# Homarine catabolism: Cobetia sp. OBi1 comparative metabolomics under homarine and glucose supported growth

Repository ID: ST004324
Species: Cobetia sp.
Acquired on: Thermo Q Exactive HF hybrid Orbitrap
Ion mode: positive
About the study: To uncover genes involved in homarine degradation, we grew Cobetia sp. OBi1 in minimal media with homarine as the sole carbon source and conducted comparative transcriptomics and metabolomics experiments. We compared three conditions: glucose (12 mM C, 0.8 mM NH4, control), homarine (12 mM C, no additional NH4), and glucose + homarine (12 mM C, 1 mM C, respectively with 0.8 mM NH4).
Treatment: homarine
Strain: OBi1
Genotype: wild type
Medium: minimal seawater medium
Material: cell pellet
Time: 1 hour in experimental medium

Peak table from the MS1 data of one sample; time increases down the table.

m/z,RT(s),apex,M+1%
471.120,661,2.0e4,-
207.018,662,7.7e4,-
426.048,662,7.4e4,-
130.069,662,6.8e4,-
431.033,662,5.6e4,-
262.025,662,5.2e4,-
100.040,662,4.8e4,-
197.032,662,4.8e4,-
72.045,662,4.4e4,-
370.052,662,4.3e4,-
88.051,662,4.2e4,-
156.991,662,4.0e4,-
112.072,662,3.8e4,-
194.997,662,3.4e4,-
91.051,662,3.2e4,-
100.087,662,3.1e4,-
467.111,662,2.9e4,-
474.893,662,2.7e4,-
469.938,662,2.1e4,-
141.983,662,2.1e4,-
98.080,663,2.3e4,-
203.040,664,4.7e4,-
124.041,664,2.7e4,-
73.085,664,1.9e4,-
101.079,664,1.8e4,-
61.048,665,4.3e4,-
212.074,665,3.6e4,-
106.053,665,3.5e4,-
140.057,665,3.4e4,-
251.070,665,3.3e4,-
153.074,665,3.0e4,-
114.079,665,2.4e4,-
429.015,665,2.4e4,-
82.029,665,1.8e4,-
61.061,665,1.4e4,-
208.064,666,7.1e4,-
193.002,666,6.5e4,-
158.929,666,5.6e4,-
268.085,666,2.6e4,-
375.038,666,2.4e4,-
214.984,666,2.4e4,-
145.979,666,2.1e4,-
133.064,666,1.2e4,-
261.121,667,3.6e4,-
172.153,667,2.8e4,-
278.903,667,2.7e4,-
764.075,667,2.4e4,-
111.064,667,2.2e4,-
108.081,667,2.0e4,-
287.135,667,2.0e4,-
178.986,668,7.1e4,-
289.187,668,5.8e4,-
724.083,668,4.6e4,-
60.067,668,2.2e4,-
129.102,668,1.7e4,-
393.030,668,1.5e4,-
332.562,668,1.4e4,-
243.047,669,5.4e4,-
181.015,669,4.0e4,-
272.970,669,2.9e4,-
675.105,669,2.7e4,-
158.165,669,2.5e4,-
246.145,669,2.2e4,-
708.079,669,2.0e4,-
365.106,669,5.4e4,-
209.013,669,2.9e4,-
200.968,669,2.6e4,-
65.020,669,1.9e4,-
203.103,669,1.7e4,-
140.037,669,1.4e4,-
189.123,670,7.1e4,-
62.982,670,4.8e4,-
80.948,670,2.1e4,-
157.170,670,1.7e4,-
217.089,670,1.5e4,-
552.871,670,1.4e4,-
78.956,670,1.3e4,-
335.978,670,1.3e4,-
742.091,670,1.3e4,-
107.967,670,1.2e4,-
106.972,670,1.1e4,-
300.977,670,9.1e3,-
60.067,671,2.0e4,-
242.223,671,1.2e4,-
128.954,672,5.4e4,-
186.952,672,4.0e4,-
171.084,672,1.8e4,-
182.077,672,1.4e4,-
66.034,672,1.4e4,-
144.928,672,1.2e4,-
316.188,672,1.1e4,-
133.061,672,1.0e4,-
165.051,672,9.9e3,-
203.053,673,5.9e4,-
88.040,673,2.4e4,-
150.014,673,2.4e4,-
122.006,673,1.2e4,-
184.027,673,1.1e4,-
226.180,673,9.9e3,-
216.979,673,9.1e3,-
256.264,673,8.9e3,-
124.042,674,2.4e4,-
183.993,674,1.0e4,-
338.057,674,9.3e3,-
190.118,674,9.0e3,-
100.051,674,8.4e3,-
123.055,675,6.4e4,-
222.117,675,1.8e4,-
194.048,675,1.3e4,-
172.097,675,7.8e3,-
212.053,676,7.8e4,-
190.071,676,6.7e4,-
245.095,676,1.2e4,-
276.119,676,1.1e4,-
95.019,676,9.9e3,-
135.047,676,9.9e3,-
156.102,676,7.6e3,-
250.051,677,2.6e4,-
220.082,677,1.9e4,-
176.961,677,1.1e4,-
244.191,677,9.5e3,-
73.085,677,9.2e3,-
120.091,677,8.1e3,-
170.100,677,8.0e3,-
173.021,678,1.3e4,-
252.940,678,1.2e4,-
195.003,679,7.1e4,-
398.014,679,1.2e4,-
427.151,679,1.1e4,-
161.128,679,1.0e4,-
198.053,680,7.0e4,-
431.119,680,6.8e4,-
254.019,680,5.0e4,-
385.085,680,2.3e4,-
419.996,680,2.0e4,-
124.041,680,2.0e4,-
140.011,680,1.9e4,-
193.028,680,1.5e4,-
141.113,680,1.2e4,-
316.022,681,5.0e4,-
453.101,681,4.8e4,-
475.083,681,2.0e4,-
352.055,681,1.4e4,-
545.129,681,1.2e4,-
94.053,681,1.0e4,-
449.133,681,9.7e3,-
98.985,682,3.0e4,-
346.047,682,1.8e4,-
523.147,682,1.4e4,-
385.098,682,1.3e4,-
329.280,682,1.0e4,-
407.080,683,4.5e4,-
429.062,683,2.0e4,-
175.071,683,2.0e4,-
369.005,683,1.9e4,-
151.012,683,1.4e4,-
536.165,683,1.2e4,-
202.180,683,1.2e4,-
113.079,683,7.7e3,-
186.016,684,2.8e4,-
464.136,684,2.8e4,-
207.998,684,2.7e4,-
85.042,684,2.2e4,-
127.050,684,1.7e4,-
211.056,684,1.5e4,-
304.187,684,1.4e4,-
142.098,684,1.2e4,-
126.092,684,1.1e4,-
128.082,684,1.0e4,-
324.077,684,1.0e4,-
248.020,685,2.3e4,-
532.139,685,2.3e4,-
768.122,685,2.1e4,-
312.024,685,1.8e4,-
257.053,685,1.7e4,-
199.044,685,1.5e4,-
215.088,685,1.4e4,-
443.099,685,1.3e4,-
112.040,685,1.1e4,-
318.085,686,1.9e4,-
304.015,686,1.8e4,-
420.023,686,1.2e4,-
154.100,686,1.0e4,-
339.065,687,3.7e4,-
82.066,687,3.6e4,-
148.193,687,1.6e4,-
148.155,687,1.5e4,-
256.093,687,1.2e4,-
147.892,687,1.2e4,-
175.054,687,1.2e4,-
306.075,687,1.1e4,-
297.049,687,1.1e4,-
398.041,688,4.3e4,-
201.087,688,2.7e4,-
157.097,688,2.2e4,-
594.400,688,1.4e4,-
242.083,688,1.3e4,-
478.098,688,1.1e4,-
288.290,688,8.2e3,-
339.077,689,7.3e4,-
